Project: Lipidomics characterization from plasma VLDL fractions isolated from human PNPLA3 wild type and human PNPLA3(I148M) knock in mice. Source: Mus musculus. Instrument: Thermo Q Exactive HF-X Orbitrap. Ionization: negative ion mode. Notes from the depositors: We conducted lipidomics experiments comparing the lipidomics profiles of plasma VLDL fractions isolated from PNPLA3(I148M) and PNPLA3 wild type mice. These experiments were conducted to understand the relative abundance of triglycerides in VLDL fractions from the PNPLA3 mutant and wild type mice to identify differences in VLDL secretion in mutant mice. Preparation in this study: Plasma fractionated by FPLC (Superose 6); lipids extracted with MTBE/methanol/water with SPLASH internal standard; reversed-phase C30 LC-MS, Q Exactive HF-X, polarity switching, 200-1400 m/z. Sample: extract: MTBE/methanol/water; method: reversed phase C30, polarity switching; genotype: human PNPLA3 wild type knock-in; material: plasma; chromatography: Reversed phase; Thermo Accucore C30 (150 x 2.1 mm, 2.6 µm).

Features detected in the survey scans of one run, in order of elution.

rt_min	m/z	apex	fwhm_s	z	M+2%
13.48	348.8598	1.3e5	8	-	-
13.48	708.5466	1.1e5	10	-	-
13.48	238.0078	1.0e5	40	-	-
13.48	540.9241	6.2e4	10	-	-
13.48	390.8717	5.7e4	9	-	-
13.49	304.9146	8.5e4	22	-	-
13.49	371.9019	6.5e4	11	-	-
13.49	514.9212	5.9e4	18	-	-
13.50	248.7303	1.5e5	12	-	-
13.50	640.8105	9.4e4	41	-	-
13.50	249.2137	9.2e4	10	-	-
13.50	735.5823	8.4e4	40	-	-
13.52	278.1110	7.4e4	8	-	-
13.52	285.9092	7.1e4	28	-	-
13.54	248.8298	9.2e4	23	-	-
13.54	209.1541	6.4e4	21	-	-
13.55	232.9318	8.8e4	11	-	-
13.57	314.9092	1.8e5	12	-	-
13.57	236.9295	1.4e5	11	-	-
13.57	225.0010	1.3e5	12	-	-
13.57	369.8788	8.8e4	9	-	-
13.57	235.9192	8.6e4	12	-	-
13.57	840.9470	7.1e4	5	-	-
13.57	294.1793	5.6e4	6	-	-
13.58	259.9360	7.8e4	21	-	-
13.58	576.8828	6.5e4	6	-	-
13.58	534.9315	5.7e4	6	-	-
13.59	262.9897	8.0e4	26	-	-
13.59	616.8702	6.5e4	8	-	-
13.59	301.5261	6.1e4	16	-	-
13.59	219.0984	6.1e4	6	-	-
13.61	203.0600	6.0e4	8	-	-
13.61	762.6033	5.7e4	11	-	-
13.62	249.9632	1.2e5	15	-	-
13.62	634.8830	6.9e4	6	-	-
13.62	315.0819	6.5e4	6	-	-
13.62	481.4635	6.2e4	6	-	-
13.62	658.8199	6.1e4	29	-	-
13.64	587.9067	5.2e4	5	-	-
13.65	756.9451	8.1e4	14	-	-
